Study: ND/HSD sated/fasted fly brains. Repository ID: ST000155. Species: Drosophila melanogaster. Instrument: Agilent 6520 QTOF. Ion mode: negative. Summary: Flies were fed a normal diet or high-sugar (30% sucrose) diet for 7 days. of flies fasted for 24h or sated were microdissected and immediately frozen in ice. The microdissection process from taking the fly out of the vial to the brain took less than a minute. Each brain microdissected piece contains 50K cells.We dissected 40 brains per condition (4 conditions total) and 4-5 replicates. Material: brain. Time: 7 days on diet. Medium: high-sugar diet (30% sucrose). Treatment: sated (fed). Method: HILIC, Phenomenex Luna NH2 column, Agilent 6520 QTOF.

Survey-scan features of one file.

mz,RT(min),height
853.435,27.46,3.0e3
213.013,27.61,4.6e3
173.960,27.66,4.2e3
1040.039,27.67,1.5e4
234.923,27.77,2.8e3
412.825,27.86,3.5e3
1040.037,27.92,2.4e4
982.993,27.92,8.4e3
412.827,28.59,3.4e3
210.925,29.34,3.2e3
210.924,29.86,2.8e3
210.925,32.51,2.8e3
210.924,33.47,2.7e3
248.973,33.81,3.5e3
1040.041,34.02,4.7e4
805.986,34.02,3.4e4
999.923,34.02,1.7e4
119.036,34.02,1.6e4
982.994,34.02,1.4e4
474.841,35.61,2.8e3
